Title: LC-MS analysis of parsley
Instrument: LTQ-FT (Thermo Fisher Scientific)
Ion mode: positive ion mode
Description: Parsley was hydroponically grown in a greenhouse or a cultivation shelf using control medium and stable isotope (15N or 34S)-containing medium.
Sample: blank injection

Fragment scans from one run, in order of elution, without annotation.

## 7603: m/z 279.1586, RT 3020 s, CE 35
204.7907=100; 149.0073=31; 261.1321=15; 221.1772=7; 167.0274=4; 191.0199=4; 235.2026=3; 168.9706=3; 95.0290=3; 233.0088=2; 203.0882=2; 243.1855=2

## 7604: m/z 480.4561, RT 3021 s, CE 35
179.0372=100; 424.6664=93; 306.1281=93; 211.1143=85; 463.7161=75; 244.2607=72; 293.8227=67; 308.1153=66; 434.4460=62; 439.1434=60; 146.0699=57; 431.9982=57; 325.1643=56; 308.9758=56

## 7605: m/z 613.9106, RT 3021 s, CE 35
595.7687=100; 596.7796=92; 573.0535=49; 586.3443=43; 283.3467=43; 502.9467=39; 357.9349=39; 379.1035=38; 468.7401=17

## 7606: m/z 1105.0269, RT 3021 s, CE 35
1086.5312=100; 476.4037=52; 1018.5554=24

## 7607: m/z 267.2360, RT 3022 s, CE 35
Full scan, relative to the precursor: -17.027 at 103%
249.1180=100; 209.0566=30; 234.9564=28; 169.1125=26; 231.0936=25; 211.0613=21; 123.0069=17; 250.1326=17; 251.0788=17; 179.0776=15; 252.0885=14; 238.9788=13; 151.0370=12; 108.9255=11

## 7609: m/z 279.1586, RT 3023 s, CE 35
204.8863=100; 148.9845=31; 261.1379=16; 221.2697=6; 151.0800=4; 223.1394=3; 263.9675=3; 95.0072=3; 237.9852=3; 166.9784=2; 201.0725=2; 197.1363=2; 263.2036=2; 229.1718=2

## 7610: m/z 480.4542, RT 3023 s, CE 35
462.0417=100; 445.0704=74; 284.9803=29; 377.8263=22; 463.3687=22; 183.0658=21; 435.3805=20; 438.9130=17; 452.2834=15; 318.0833=15; 382.7899=14; 383.9735=14; 359.2817=13; 464.2367=13

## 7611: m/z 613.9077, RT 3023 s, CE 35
592.2429=100; 464.4705=94; 595.7795=83; 557.9230=47; 598.6860=44; 413.2119=40; 567.8454=29; 520.1121=29; 539.0042=27; 518.0967=25; 483.9539=19; 187.1153=17

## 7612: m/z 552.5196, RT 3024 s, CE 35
535.0900=100; 534.0731=93; 536.6092=56; 488.2059=29; 492.9297=29; 495.1122=28; 516.8033=21; 295.2643=21; 330.3135=20; 454.0800=18; 370.9342=18; 541.4294=17; 501.3498=17; 464.2570=17

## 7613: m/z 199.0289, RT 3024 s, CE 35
82.9890=100; 96.9667=89; 80.9107=63; 107.0601=61; 158.0094=60; 68.9854=52; 121.0844=50; 181.0909=49; 94.9855=47; 111.0517=44; 93.0368=42; 113.9957=37; 100.0450=35; 163.1202=24

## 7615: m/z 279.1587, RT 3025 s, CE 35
204.8501=100; 149.0186=25; 261.1730=20; 221.2808=13; 243.2110=8; 263.0699=6; 234.8827=5; 135.0529=3; 223.0182=3; 233.0506=3; 123.0908=3; 201.0923=3; 166.8523=2; 147.1209=2

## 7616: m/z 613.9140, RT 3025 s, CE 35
554.3852=100; 526.0521=67; 596.1519=56; 598.6314=54; 393.8036=46; 475.3762=38; 401.9889=31; 441.4214=22; 407.2339=20; 194.8894=18; 325.3586=18; 337.3669=15; 551.0587=9

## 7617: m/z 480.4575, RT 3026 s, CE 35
462.2615=100; 439.0441=50; 457.0367=47; 396.0223=41; 433.9900=41; 421.1641=41; 447.3925=33; 435.2883=26; 142.8189=17; 148.9630=17; 269.1634=15; 381.3006=15; 463.1078=15; 444.9897=14

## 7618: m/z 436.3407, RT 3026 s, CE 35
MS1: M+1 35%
390.9568=100; 419.3542=14; 418.2730=11; 373.0261=5; 400.7372=4; 394.4315=4; 137.0520=3; 185.1624=3; 178.8712=3; 285.3286=2; 325.0878=2; 149.0884=2; 353.6955=2; 255.1151=2

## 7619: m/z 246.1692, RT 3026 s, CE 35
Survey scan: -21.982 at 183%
228.9207=100; 204.9913=59; 228.1094=21; 183.0840=16; 222.9072=13; 210.9282=13; 200.9871=4; 136.1330=3; 202.1968=3; 204.0643=3; 226.0299=3; 186.1034=2

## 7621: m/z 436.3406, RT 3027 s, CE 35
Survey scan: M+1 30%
391.1012=100; 418.3189=19; 373.0602=13; 355.2071=7; 390.3981=7; 401.1922=4; 394.7668=4; 300.9328=3; 392.9331=3; 291.1911=3; 428.3755=3; 400.2911=3; 356.1640=3; 290.2131=2

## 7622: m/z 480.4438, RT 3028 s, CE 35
462.3845=100; 403.9910=21; 422.0112=21; 378.2485=18; 449.8910=18; 457.0272=16; 442.2114=14; 463.1394=14; 199.9356=13; 470.7104=12; 295.3387=12; 421.2208=12; 334.1101=10; 173.0598=10

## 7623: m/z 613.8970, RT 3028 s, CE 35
600.4901=100; 596.0479=61; 278.0570=59; 554.3647=31; 578.5037=25; 566.1971=18; 507.7234=16; 585.2468=16; 477.4252=11; 321.3644=11; 535.9020=10; 294.0806=9; 285.0963=9; 221.1831=8

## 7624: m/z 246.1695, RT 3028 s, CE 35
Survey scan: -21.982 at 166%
229.0609=100; 204.9396=84; 228.0993=37; 211.1012=20; 223.0503=7; 214.1299=6; 236.8499=6; 187.1018=4; 200.1530=3; 201.9807=3; 192.1495=2; 149.1523=2; 209.9757=2

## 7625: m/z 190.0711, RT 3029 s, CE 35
149.0814=100; 172.0963=20; 144.9139=10; 166.8930=9; 133.8660=8; 162.0792=3; 143.8376=3; 119.8930=2; 172.8923=2

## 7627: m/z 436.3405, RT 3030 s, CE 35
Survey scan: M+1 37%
391.0985=100; 418.1348=27; 419.2084=16; 390.4553=11; 401.0570=7; 394.9008=6; 349.3880=4; 305.2905=4; 383.9782=3; 373.2483=3; 274.1822=3; 167.0490=3; 382.7422=2; 416.2542=2

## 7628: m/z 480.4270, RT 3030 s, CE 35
445.0755=100; 463.2368=70; 382.7671=64; 462.2002=47; 277.1603=43; 443.9574=39; 450.7175=33; 349.1660=30; 240.9652=27; 281.3212=26; 141.1617=22; 372.8986=21; 137.1821=18; 435.2657=16

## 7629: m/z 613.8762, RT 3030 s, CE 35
584.5564=100; 596.0911=67; 358.0490=49; 493.2764=43; 251.2495=43; 596.8051=41; 568.0457=40; 498.1732=35; 554.8220=26; 191.1635=24; 369.1301=21; 466.1251=21; 553.5548=21; 578.1462=20

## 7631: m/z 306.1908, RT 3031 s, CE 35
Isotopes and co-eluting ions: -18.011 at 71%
288.9690=100; 288.0681=63; 265.1636=34; 271.1089=29; 260.0322=21; 242.9432=17; 261.0680=15; 257.0078=13; 169.0554=10; 298.8952=10; 123.0594=9; 204.0926=8; 109.0646=8; 214.9569=7

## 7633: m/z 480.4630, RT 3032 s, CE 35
462.0615=100; 462.9200=100; 420.8203=41; 383.0725=34; 417.2474=32; 445.2524=32; 399.0754=25; 169.0599=21; 426.3653=19; 457.0719=16; 359.2414=15; 198.0094=14; 324.9600=14; 290.2762=12

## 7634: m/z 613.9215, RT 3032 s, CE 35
595.6960=100; 425.1102=67; 542.7098=55; 558.0018=52; 577.8591=42; 597.3451=39; 478.4949=31; 201.2066=28; 565.0681=28; 579.0787=25; 265.2742=21; 551.2023=21

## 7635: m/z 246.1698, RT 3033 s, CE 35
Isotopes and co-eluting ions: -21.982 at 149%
229.0762=100; 204.9652=69; 211.1402=28; 222.8864=15; 201.1771=6; 183.1459=6; 214.1795=5; 141.0975=4; 226.0999=3; 169.0374=2; 171.8675=2; 177.0333=2

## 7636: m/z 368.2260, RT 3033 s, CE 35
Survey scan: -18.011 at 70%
350.1553=100; 327.3474=28; 351.0283=14; 326.7176=10; 308.2043=10; 332.2626=9; 239.9598=8; 323.1223=7; 322.1099=7; 242.1312=6; 306.6919=6; 345.1586=6; 238.1457=5; 295.0945=5

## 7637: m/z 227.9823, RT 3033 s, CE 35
186.8626=100; 210.0847=7; 209.0847=6; 193.2143=4; 211.0925=3; 175.0402=3; 143.0583=2; 169.0424=2

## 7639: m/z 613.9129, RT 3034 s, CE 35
357.0981=100; 595.2128=98; 177.8980=90; 541.1235=87; 447.9592=78; 242.0499=68; 434.1948=62; 286.1703=35; 523.3137=31; 570.3890=28; 492.3785=27; 297.0875=22; 459.4890=22

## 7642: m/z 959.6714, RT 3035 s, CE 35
941.7913=100; 923.7247=79; 874.7578=67

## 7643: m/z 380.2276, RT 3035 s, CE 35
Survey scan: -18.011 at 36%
316.9390=100; 344.3629=68; 339.0435=68; 306.2560=57; 345.3166=44; 364.8640=41; 263.2855=38; 242.7355=32; 137.9466=32; 268.8246=30; 181.9200=25; 294.6811=20; 296.7547=19; 320.0902=18

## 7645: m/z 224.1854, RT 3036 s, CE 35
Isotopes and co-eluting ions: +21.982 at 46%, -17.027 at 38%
207.0660=100; 182.8859=97; 207.9940=19; 206.1660=11; 178.0152=3; 200.9436=3; 215.1386=3

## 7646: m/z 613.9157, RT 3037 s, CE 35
595.1328=100; 283.2324=73; 554.8150=70; 352.1129=57; 251.2177=50; 252.2846=35; 595.8345=32; 552.1554=30; 323.2638=27; 309.0623=25; 347.1366=25; 386.1757=25; 335.1732=23

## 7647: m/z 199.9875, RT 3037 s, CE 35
158.8768=100; 181.2292=4; 82.9539=4; 181.9921=3; 83.9710=3; 111.9398=3; 94.0135=2; 163.1318=2; 96.9772=2

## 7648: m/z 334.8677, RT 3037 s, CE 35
317.0959=100; 316.2675=90; 271.1791=66; 256.9034=47; 227.1135=46; 289.1490=45; 123.0661=34; 277.2592=30; 171.0438=18; 252.9346=18; 247.0605=17; 166.9478=16; 237.0166=14; 230.8460=14

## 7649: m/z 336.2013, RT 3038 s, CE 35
318.2909=100; 319.0909=57; 272.9596=35; 123.1095=31; 251.2651=26; 262.0123=25; 114.9210=25; 291.0601=23; 138.9871=19; 177.1626=17; 195.2133=14; 169.1525=11; 283.2411=10; 255.2798=9

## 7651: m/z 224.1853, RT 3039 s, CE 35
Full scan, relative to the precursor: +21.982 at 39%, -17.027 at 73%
207.0660=100; 182.8402=78; 208.1260=16; 200.8047=5; 206.1521=5; 178.0577=3

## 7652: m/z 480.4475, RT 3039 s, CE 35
462.2692=100; 463.1534=55; 445.1066=53; 417.1169=27; 296.2351=22; 346.3624=20; 308.7477=19; 217.1295=16; 433.9113=14; 415.9511=14; 425.7767=13; 366.9221=12; 431.0947=12; 386.3376=12

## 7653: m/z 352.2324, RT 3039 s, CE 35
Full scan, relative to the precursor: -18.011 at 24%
334.2223=100; 288.7907=35; 334.9117=13; 122.9876=11; 124.9695=9; 121.0028=8; 115.0715=8; 316.2485=7; 250.9807=6; 255.1358=5; 179.0910=4; 282.0563=4; 111.0687=4; 261.2023=4

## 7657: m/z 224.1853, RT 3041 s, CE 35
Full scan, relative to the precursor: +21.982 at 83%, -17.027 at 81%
207.1017=100; 182.9102=84; 208.1281=15; 206.0138=7; 193.0162=2; 178.0984=2; 201.0093=2

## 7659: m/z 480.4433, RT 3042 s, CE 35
236.9748=100; 406.2346=69; 166.0053=67; 434.8271=67; 195.2326=61; 313.2003=61; 375.0200=59; 367.3680=59; 165.1934=57; 307.1342=57; 463.3675=50; 219.9923=48; 220.9014=47; 246.8313=44

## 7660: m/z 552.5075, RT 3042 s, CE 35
534.1271=100; 516.4930=79; 442.7742=73; 493.1133=72; 535.2103=71; 455.3453=55; 465.1138=53; 512.1685=51; 489.1583=37; 536.4952=35; 494.4936=34; 438.5178=32; 488.2242=28; 490.5974=27

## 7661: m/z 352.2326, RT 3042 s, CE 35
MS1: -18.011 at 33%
334.1906=100; 259.2841=14; 113.1193=12; 123.1533=11; 337.1619=10; 316.1867=10; 324.2321=10; 254.9928=9; 293.1095=9; 309.3589=8; 316.9557=8; 335.1758=8; 307.2628=7; 159.1512=5

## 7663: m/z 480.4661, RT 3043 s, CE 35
463.1310=100; 462.2086=95; 247.1809=65; 221.1590=50; 435.1936=44; 422.1853=41; 383.1633=39; 445.0789=37; 431.3178=36; 412.3025=30; 223.2460=27; 438.8592=25; 429.1551=25; 416.6779=22

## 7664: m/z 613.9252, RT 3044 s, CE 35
604.9262=100; 595.5206=56; 517.6216=53; 353.4306=53; 575.9676=49; 359.1500=40; 571.1369=35; 285.0757=29; 429.4403=29; 357.0012=27; 550.0288=27; 578.8644=27; 477.9357=25; 468.3162=25

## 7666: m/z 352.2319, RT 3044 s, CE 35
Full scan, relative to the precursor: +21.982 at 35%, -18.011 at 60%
334.3080=100; 335.0874=22; 292.2803=20; 179.0005=17; 122.9671=16; 306.2271=13; 317.2955=11; 164.8439=10; 328.7766=10; 289.2095=10; 316.3525=9; 154.9260=8; 112.9650=7; 137.1214=7

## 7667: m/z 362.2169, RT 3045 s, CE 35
344.1623=100; 299.0496=92; 326.9225=32; 316.9955=30; 344.9652=16; 338.8007=14; 255.1899=13; 169.0694=10; 285.1437=10; 258.2492=8; 209.2640=8; 193.1007=7; 319.1335=7; 155.1514=7

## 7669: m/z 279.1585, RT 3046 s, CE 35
204.8643=100; 148.9445=25; 261.2156=12; 221.2130=7; 235.1988=7; 243.2066=6; 233.0918=5; 203.1802=4; 190.9837=4; 263.0538=4; 250.9796=4; 167.0849=3; 219.0922=3; 238.0580=3

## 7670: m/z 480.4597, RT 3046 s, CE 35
462.2793=100; 463.2814=45; 416.3536=40; 445.0221=35; 363.2963=26; 324.9176=26; 471.0670=18; 385.1147=17; 439.1902=15; 412.3003=14; 435.0731=13; 444.1372=12; 236.2784=12; 349.1410=12

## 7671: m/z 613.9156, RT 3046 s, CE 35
292.2263=100; 595.2419=99; 567.2184=98; 395.3230=84; 568.1617=60; 541.8748=54; 495.4080=53; 481.1488=50; 549.5541=48; 359.3472=48; 528.2266=48; 539.7859=37; 461.4133=33; 282.1014=31

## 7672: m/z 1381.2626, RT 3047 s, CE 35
1144.2969=100; 1262.0972=82

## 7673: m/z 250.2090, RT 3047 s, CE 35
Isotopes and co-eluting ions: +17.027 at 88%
174.0783=100; 208.9136=84; 232.0887=52; 173.0188=37; 180.0771=19; 115.0008=17; 204.1588=17; 207.1895=16; 226.9979=15; 206.0724=12; 115.9136=12; 233.1151=11; 186.9004=7; 162.0448=7

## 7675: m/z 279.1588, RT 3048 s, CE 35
204.8475=100; 148.9755=23; 261.2006=17; 237.1444=9; 234.9705=7; 166.9253=7; 220.8813=6; 243.3042=4; 223.1037=4; 192.9240=3; 201.0742=3; 146.9266=3; 217.1269=3; 219.0840=2

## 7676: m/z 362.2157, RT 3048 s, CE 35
344.2533=100; 345.0673=49; 299.1649=27; 320.8626=24; 327.2006=18; 169.1913=14; 263.9012=13; 317.2845=12; 157.0497=11; 171.0776=11; 254.8727=11; 281.0533=10; 266.9423=10; 115.0113=9

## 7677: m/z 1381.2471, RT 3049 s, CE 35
1362.8455=100

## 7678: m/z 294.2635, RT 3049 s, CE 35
249.1792=100; 276.1246=19; 277.1413=10; 121.0684=6; 235.7603=5; 234.1269=3; 231.2804=3; 173.1212=2; 259.2802=2

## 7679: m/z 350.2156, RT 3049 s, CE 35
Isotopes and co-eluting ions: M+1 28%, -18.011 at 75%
332.3244=100; 305.3437=61; 333.2994=42; 314.8790=39; 309.0141=27; 287.1729=25; 122.9808=24; 286.3341=18; 127.0088=16; 341.3294=15; 191.2027=14; 195.0180=12; 155.0370=11; 111.1138=10

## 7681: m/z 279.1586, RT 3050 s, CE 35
204.8515=100; 148.9639=23; 261.1540=18; 243.1698=9; 221.2126=5; 235.1625=4; 237.8858=4; 166.8833=3; 236.9808=3; 251.2440=3; 233.1059=2; 263.1318=2; 159.0231=2; 223.0073=2

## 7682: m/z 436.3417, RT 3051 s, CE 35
391.0674=100; 418.1013=15; 418.8818=7; 374.2206=6; 148.9741=5; 155.1944=5; 358.4212=4; 377.2307=3; 169.0574=3; 233.2553=3; 192.1213=3; 333.7971=3; 335.3616=2; 259.7736=2

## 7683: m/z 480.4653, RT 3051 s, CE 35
463.2632=100; 462.1608=95; 444.4316=85; 461.5219=68; 452.2328=41; 222.8295=40; 202.9080=37; 421.0498=34; 340.7476=34; 422.1689=29; 445.3251=28; 466.1937=27; 330.3554=26; 438.9095=24

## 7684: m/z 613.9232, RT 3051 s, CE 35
595.5833=100; 312.1843=52; 591.5126=52; 571.1319=47; 526.1053=44; 586.3727=37; 413.4538=37; 519.6646=32; 553.3964=30; 596.4249=25; 337.2239=22; 527.0510=20; 351.1445=18; 539.5569=15

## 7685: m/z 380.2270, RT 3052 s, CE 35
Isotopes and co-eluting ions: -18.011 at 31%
362.2712=100; 338.9698=42; 344.1949=22; 322.1617=21; 348.9172=21; 357.0774=19; 247.8857=15; 345.0090=13; 113.0412=12; 326.2131=11; 157.1413=10; 307.1380=10; 363.1348=10; 286.6945=10

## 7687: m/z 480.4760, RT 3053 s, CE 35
462.3827=100; 438.2260=23; 413.0894=22; 465.4874=21; 215.0364=20; 423.5203=19; 433.2670=16; 415.4055=16; 339.2477=15; 445.3672=15; 159.0319=14; 266.9559=13; 379.4233=13; 432.3238=12

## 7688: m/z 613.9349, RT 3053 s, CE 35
268.8982=100; 597.0995=95; 226.0415=60; 485.2662=59; 314.2393=50; 568.0209=48; 251.9102=41; 414.9747=40; 381.4292=39; 595.6929=35; 479.1057=33; 541.5746=32; 493.0917=25; 393.3787=23

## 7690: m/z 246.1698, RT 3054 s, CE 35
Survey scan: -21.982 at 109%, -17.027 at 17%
229.0081=100; 204.8924=59; 222.9096=7

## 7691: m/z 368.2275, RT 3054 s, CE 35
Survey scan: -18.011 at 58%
350.2052=100; 327.3607=40; 293.0168=13; 161.1355=8; 293.8968=6; 175.9634=6; 322.1998=6; 307.1190=5; 242.0718=4; 341.0146=4; 209.9779=4; 291.9787=4; 274.1395=4; 334.3138=3

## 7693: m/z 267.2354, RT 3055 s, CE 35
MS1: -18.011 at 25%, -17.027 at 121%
249.0926=100; 250.1127=20; 209.0720=16; 231.0412=16; 123.0494=16; 168.9481=15; 235.0140=14; 185.1159=10; 220.9915=9; 210.9402=8; 252.1495=8; 205.1188=7; 226.1241=7; 251.0716=6

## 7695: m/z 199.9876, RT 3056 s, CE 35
158.9776=100; 182.1078=5; 122.0248=4; 98.0440=4; 181.1589=3; 112.1334=3; 183.1466=3; 84.0587=3; 164.0522=3; 96.0448=3; 81.8947=2; 83.0077=2; 111.0990=2

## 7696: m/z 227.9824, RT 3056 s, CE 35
186.9246=100; 209.9637=28; 209.0442=21; 211.0086=9; 191.2135=9; 170.0750=5; 206.9444=5; 181.0309=4; 192.9998=4; 95.0414=3; 165.8544=3; 181.9313=3; 121.1342=3; 109.0280=3

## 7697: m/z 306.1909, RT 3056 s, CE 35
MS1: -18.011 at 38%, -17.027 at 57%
288.3409=100; 289.0923=90; 270.9930=29; 265.0624=24; 243.0167=15; 256.9153=13; 215.2528=13; 261.2016=8; 171.0625=8; 138.9775=7; 256.2263=7; 270.3090=6; 260.0336=5; 181.1007=5

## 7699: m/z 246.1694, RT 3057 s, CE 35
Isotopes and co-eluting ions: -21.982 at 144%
228.9411=100; 204.8745=47; 228.1031=18; 222.9041=13; 211.0948=8; 187.2139=4; 202.1989=2

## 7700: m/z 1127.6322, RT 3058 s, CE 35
896.1831=100; 989.7490=84; 1106.7207=44; 1109.9930=32

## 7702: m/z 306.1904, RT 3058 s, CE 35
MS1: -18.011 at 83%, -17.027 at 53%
289.0140=100; 288.0816=74; 265.0208=43; 243.2577=26; 260.2028=18; 270.9342=17; 169.0198=13; 263.2711=12; 275.9662=10; 181.0361=7; 115.0225=7; 112.9938=6; 290.0504=6; 261.1047=6

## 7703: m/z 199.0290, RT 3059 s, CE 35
82.8737=100; 96.9767=94; 157.9100=88; 106.9578=61; 81.0127=59; 68.9466=58; 110.9972=58; 121.0535=54; 181.1654=48; 95.0143=48; 92.9523=40; 100.0358=36; 114.0099=31; 72.0290=26

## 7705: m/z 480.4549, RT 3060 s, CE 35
462.1940=100; 445.3551=60; 442.0108=49; 314.1242=38; 439.0889=33; 337.3224=31; 463.0182=31; 245.0298=29; 291.9829=27; 178.9559=23; 463.6700=23; 155.1674=20; 153.1093=19; 361.3317=19

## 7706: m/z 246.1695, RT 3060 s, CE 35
228.8132=100; 204.9621=54; 222.8749=11; 210.8979=10; 183.1038=7; 203.9082=5; 201.9379=4; 232.0504=4; 214.2506=2; 188.1597=2; 185.0189=2

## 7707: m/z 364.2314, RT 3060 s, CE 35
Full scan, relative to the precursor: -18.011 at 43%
346.1953=100; 347.1003=27; 301.1037=26; 336.0125=18; 323.0416=18; 211.1566=13; 233.1035=12; 332.7673=12; 328.2006=11; 135.1097=11; 320.1201=10; 251.1413=10; 347.7111=10; 277.1609=9

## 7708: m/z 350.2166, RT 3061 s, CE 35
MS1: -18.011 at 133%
332.1451=100; 333.0034=59; 314.8854=19; 256.9750=17; 314.0165=14; 150.9289=10; 283.1550=7; 175.1710=7; 338.0528=7; 304.8456=6; 141.0199=6; 173.2024=6; 139.0267=6; 323.2227=6

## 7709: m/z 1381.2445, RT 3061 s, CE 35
1379.1914=100

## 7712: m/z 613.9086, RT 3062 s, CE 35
595.7166=100; 455.2626=94; 447.3307=57; 281.3487=50; 525.0612=43; 596.8647=41; 254.8047=40; 397.1760=39; 350.9645=34; 309.0861=32; 578.2260=30; 358.1916=30; 489.5284=30; 355.0737=30

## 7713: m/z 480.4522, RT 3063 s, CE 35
434.0343=100; 435.5315=95; 452.3641=75; 351.1589=52; 423.3872=52; 340.3572=46; 461.7888=46; 269.9840=40; 462.4280=40; 267.0414=29; 393.1123=28; 401.0771=27; 191.9188=27; 345.2661=27

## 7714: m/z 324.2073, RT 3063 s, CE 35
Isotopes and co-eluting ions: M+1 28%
268.1166=100; 212.1323=3

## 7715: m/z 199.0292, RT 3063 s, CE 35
82.9390=100; 97.0075=90; 106.9907=77; 157.9652=66; 95.0251=57; 111.0361=54; 121.0334=48; 80.8804=47; 93.0004=46; 181.0739=43; 113.9643=40; 68.9654=38; 99.9655=38; 125.0471=29

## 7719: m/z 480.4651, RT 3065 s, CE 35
463.1398=100; 462.2769=77; 434.9215=45; 267.0507=45; 328.2327=44; 431.1329=35; 364.2474=34; 255.0998=33; 427.2395=30; 366.8327=29; 421.2789=27; 399.3316=21; 395.9265=20; 252.0311=20

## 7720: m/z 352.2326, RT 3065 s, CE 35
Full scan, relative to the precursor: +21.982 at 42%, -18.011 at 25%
334.3389=100; 288.8941=36; 335.1954=23; 288.1006=22; 294.2349=11; 113.0772=8; 115.0649=8; 239.8896=7; 311.0457=7; 323.3926=6; 276.0968=5; 306.1966=5; 228.1982=5; 343.3233=4

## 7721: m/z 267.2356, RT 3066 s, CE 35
249.0978=100; 209.0701=32; 234.9290=23; 250.0477=23; 225.1448=20; 231.2027=19; 210.9989=18; 250.9507=15; 95.0318=13; 221.1303=10; 207.0846=10; 226.0219=10; 169.0310=9; 123.0715=9

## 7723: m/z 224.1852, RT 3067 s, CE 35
207.0561=100; 182.9695=86; 208.1249=18; 206.1758=6; 200.8326=5; 193.1347=3; 178.0796=2

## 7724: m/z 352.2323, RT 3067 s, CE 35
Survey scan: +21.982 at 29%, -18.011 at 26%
334.2973=100; 288.7601=58; 293.3065=16; 113.0382=10; 215.0567=10; 122.9958=10; 131.1219=8; 310.8615=7; 101.1039=7; 301.2152=7; 227.2042=6; 254.9849=6; 257.2225=5; 252.1384=5

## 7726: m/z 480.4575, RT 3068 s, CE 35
462.3896=100; 463.5287=57; 183.0100=42; 421.2441=40; 434.2826=37; 417.3692=34; 444.9802=33; 435.1081=29; 267.2130=27; 403.0690=26; 468.9484=25; 294.1423=19; 337.0104=18; 279.0253=16

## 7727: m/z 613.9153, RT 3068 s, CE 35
576.1377=100; 595.1963=89; 578.6517=39; 539.5018=36; 558.1489=35; 537.4953=35; 593.9465=34; 421.0032=32; 512.4012=30; 449.9055=27; 596.1442=23; 533.7241=22; 416.9459=22; 596.8693=15
